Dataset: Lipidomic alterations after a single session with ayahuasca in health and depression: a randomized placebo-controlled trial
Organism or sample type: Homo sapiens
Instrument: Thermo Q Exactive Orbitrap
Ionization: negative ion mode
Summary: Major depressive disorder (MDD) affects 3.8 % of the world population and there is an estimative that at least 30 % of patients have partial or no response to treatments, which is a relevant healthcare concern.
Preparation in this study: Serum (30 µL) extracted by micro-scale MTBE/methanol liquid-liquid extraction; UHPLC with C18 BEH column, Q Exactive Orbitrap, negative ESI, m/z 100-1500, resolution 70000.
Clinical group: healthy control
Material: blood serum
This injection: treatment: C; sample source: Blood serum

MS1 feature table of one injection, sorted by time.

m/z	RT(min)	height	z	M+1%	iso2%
208.9246	0.09	2.6e5	-	-	-
286.8987	0.09	1.2e5	-	-	-
369.3005	0.09	1.0e5	-	-	-
564.9942	0.09	8.7e4	-	-	-
208.9484	0.09	8.6e4	-	-	-
241.0718	0.09	8.4e4	-	-	-
213.9638	0.09	6.4e4	-	-	-
317.1241	0.10	9.1e4	-	-	-
591.1422	0.10	8.6e4	-	-	-
261.1343	0.10	7.1e4	-	-	-
183.0049	0.10	6.3e4	-	-	-
298.9656	0.10	6.2e4	-	-	-
115.9208	0.10	6.1e4	-	-	-
209.0153	0.12	1.1e5	-	-	-
341.1959	0.12	6.5e4	-	-	-
333.1555	0.12	5.8e4	-	-	-
410.8365	0.13	5.9e4	-	-	-
339.3266	0.14	9.6e4	-	-	-
285.2073	0.14	9.4e4	-	-	-
247.0457	0.14	8.8e4	-	-	-
116.9345	0.14	7.8e4	-	-	-
233.0303	0.14	6.1e4	-	-	-
340.9305	0.15	2.3e5	-	-	-
174.9470	0.15	1.6e5	-	-	-
174.9374	0.15	1.6e5	-	-	-
346.9232	0.15	1.2e5	-	-	-
271.9252	0.15	8.4e4	-	-	-
175.0974	0.15	7.6e4	-	-	-
300.9528	0.15	7.4e4	-	-	-
268.9462	0.15	7.4e4	-	-	-
229.0716	0.15	7.3e4	-	-	-
123.0565	0.15	6.7e4	-	-	-
330.9017	0.15	5.9e4	-	-	-
216.9093	0.17	1.8e5	-	-	-
163.0248	0.17	1.7e5	-	-	-
418.9077	0.17	1.6e5	-	-	-
172.9654	0.17	8.8e4	-	-	-
262.9531	0.17	8.4e4	-	-	-
259.1552	0.17	6.9e4	-	-	-
504.8571	0.18	1.1e5	-	-	-
311.2954	0.18	1.1e5	-	-	-
234.9137	0.19	1.2e5	-	-	-
221.8005	0.20	9.7e4	-	-	-
310.9564	0.20	8.8e4	-	-	-
117.0194	0.20	8.7e4	-	-	-
353.9485	0.20	6.1e4	-	-	-
125.8998	0.21	2.3e5	-	-	-
214.8326	0.21	1.5e5	-	-	-
412.8404	0.21	1.1e5	-	-	-
154.9187	0.21	8.6e4	-	-	-
433.2080	0.21	6.0e4	-	-	-
543.2837	0.21	6.0e4	-	-	-
312.8901	0.21	5.9e4	-	-	-
329.1606	0.22	8.3e4	-	-	-
111.0201	0.22	6.5e4	-	-	-
282.2519	0.22	6.0e4	-	-	-
236.9181	0.24	6.8e4	-	-	-
117.0558	0.24	6.2e4	-	-	-
212.8347	0.25	1.2e5	-	-	-
334.8636	0.25	9.6e4	-	-	-
241.0720	0.25	6.8e4	-	-	-
286.7827	0.25	6.5e4	-	-	-
532.8883	0.26	1.1e5	-	-	-
147.9465	0.26	9.5e4	-	-	-
187.1339	0.26	8.0e4	-	-	-
287.1501	0.26	7.3e4	-	-	-
403.1966	0.26	6.4e4	-	-	-
286.9286	0.27	1.7e5	-	-	-
353.8566	0.27	8.6e4	-	-	-
255.1238	0.27	7.9e4	-	-	-
112.0016	0.27	7.6e4	-	-	-
431.9908	0.27	6.3e4	-	-	-
172.9655	0.29	1.2e5	-	-	-
350.8500	0.29	9.7e4	-	-	-
415.2335	0.29	8.4e4	-	-	-
149.0607	0.29	7.6e4	-	-	-
168.0234	0.29	7.3e4	-	-	-
127.8973	0.30	1.1e5	-	-	-
131.0349	0.30	8.1e4	-	-	-
369.8828	0.30	5.9e4	-	-	-
522.8407	0.31	2.8e5	1	32	-
125.9001	0.31	1.8e5	-	-	-
217.0349	0.31	8.8e4	-	-	-
502.8335	0.32	1.8e5	-	-	-
388.8794	0.32	8.6e4	-	-	-
490.9578	0.32	8.5e4	-	-	-
118.0410	0.32	6.1e4	-	-	-
359.9513	0.32	6.0e4	-	-	-
413.8735	0.33	1.8e5	-	-	-
338.8903	0.33	1.4e5	-	-	-
232.9127	0.33	1.0e5	-	-	-
350.8725	0.33	8.9e4	-	-	-
491.8509	0.33	8.3e4	-	-	-
272.8952	0.33	7.5e4	-	-	-
572.8053	0.35	2.2e5	1	41	-
450.8433	0.35	1.4e5	-	-	-
218.9633	0.35	1.1e5	-	-	-
331.1763	0.35	9.3e4	-	-	-
580.8106	0.35	8.8e4	-	-	-
415.8706	0.35	7.8e4	-	-	-
283.1915	0.35	7.8e4	-	-	-
227.0926	0.35	7.4e4	-	-	-
401.2179	0.35	6.8e4	-	-	-
428.8496	0.36	7.5e4	-	-	-
503.8330	0.36	6.1e4	-	-	-
504.8305	0.37	7.8e4	-	-	-
353.9486	0.37	7.8e4	-	-	-
431.2285	0.37	7.3e4	-	-	-
375.1660	0.37	6.7e4	-	-	-
341.1963	0.37	6.3e4	-	-	-
408.9330	0.38	1.5e5	-	-	-
123.0564	0.38	6.2e4	-	-	-
550.7690	0.39	3.7e5	-	-	-
236.9531	0.39	3.1e5	-	-	-
629.7455	0.39	1.6e5	-	-	-
512.8383	0.39	1.6e5	-	-	-
125.8999	0.39	1.6e5	-	-	-
688.7130	0.39	1.3e5	-	-	-
598.8209	0.39	1.3e5	-	-	-
360.9484	0.39	1.1e5	-	-	-
568.8283	0.39	9.3e4	-	-	-
379.0549	0.39	9.1e4	-	-	-
113.0245	0.39	8.7e4	-	-	-
511.8091	0.39	8.2e4	-	-	-
271.1914	0.39	6.8e4	-	-	-
216.0087	0.39	6.3e4	-	-	-
433.8321	0.39	6.0e4	-	-	-
459.2602	0.39	5.8e4	-	-	-
490.8513	0.41	2.8e5	-	-	-
449.8456	0.41	1.7e5	-	-	-
492.8483	0.41	1.4e5	-	-	-
600.8183	0.41	1.1e5	-	-	-
378.9406	0.41	9.5e4	-	-	-
316.8860	0.41	7.0e4	-	-	-
406.9361	0.42	2.7e5	-	-	-
630.7438	0.42	1.4e5	-	-	-
394.8632	0.42	1.2e5	-	-	-
276.9685	0.42	9.3e4	-	-	-
413.8236	0.42	8.4e4	-	-	-
225.7960	0.42	7.8e4	-	-	-
310.9565	0.42	7.6e4	-	-	-
229.0715	0.42	6.8e4	-	-	-
143.0350	0.42	6.5e4	-	-	-
237.9503	0.43	2.4e5	-	-	-
494.8281	0.43	1.3e5	-	-	-
766.6902	0.43	9.6e4	-	-	-
431.9911	0.43	8.5e4	-	-	-
251.1484	0.43	5.8e4	-	-	-
175.0975	0.44	9.7e4	-	-	-
298.9660	0.44	8.0e4	-	-	-
154.0146	0.44	7.4e4	-	-	-
484.9134	0.44	6.8e4	-	-	-
225.1497	0.44	6.0e4	-	-	-
519.2401	0.46	1.3e5	-	-	-
172.9656	0.46	1.2e5	-	-	-
550.8596	0.46	1.1e5	-	-	-
808.6463	0.46	7.1e4	-	-	-
237.9575	0.46	6.8e4	-	-	-
125.8999	0.47	1.7e5	-	-	-
231.0509	0.47	6.1e4	-	-	-
489.2477	0.47	5.9e4	-	-	-
174.9619	0.48	2.4e5	-	-	-
610.7895	0.48	1.1e5	-	-	-
210.9391	0.48	8.7e4	-	-	-
175.9542	0.48	8.6e4	-	-	-
370.9229	0.48	8.3e4	-	-	-
470.8282	0.48	8.1e4	-	-	-
574.8028	0.48	7.3e4	-	-	-
392.8508	0.48	7.1e4	-	-	-
294.1790	0.48	6.6e4	-	-	-
472.8418	0.48	6.3e4	-	-	-
136.0165	0.48	6.1e4	-	-	-
393.9040	0.49	3.7e5	1	30	-
376.9440	0.49	1.9e5	-	-	-
230.9347	0.49	1.3e5	-	-	-
364.9851	0.49	7.2e4	-	-	-
768.6882	0.49	5.8e4	-	-	-
396.8606	0.49	5.8e4	-	-	-
628.7464	0.50	2.9e5	-	-	-
315.9351	0.50	1.2e5	-	-	-
436.8581	0.50	1.0e5	-	-	-
625.8400	0.50	8.8e4	-	-	-
689.7124	0.50	8.4e4	-	-	-
289.1293	0.50	7.2e4	-	-	-
111.0200	0.50	6.4e4	-	-	-
470.8849	0.52	2.1e5	-	-	-
293.9453	0.52	1.4e5	-	-	-
471.8824	0.52	1.3e5	-	-	-
552.7664	0.52	1.2e5	-	-	-
137.9907	0.52	6.3e4	-	-	-
451.8750	0.53	2.5e5	-	-	-
385.9704	0.53	2.0e5	-	-	-
435.8610	0.53	1.5e5	-	-	-
442.2652	0.53	1.1e5	-	-	-
187.1340	0.53	8.5e4	-	-	-
472.8821	0.53	7.9e4	-	-	-
169.0507	0.53	6.4e4	-	-	-
139.0765	0.53	6.1e4	-	-	-
547.8628	0.54	2.3e5	1	34	-
188.8975	0.54	2.2e5	-	-	-
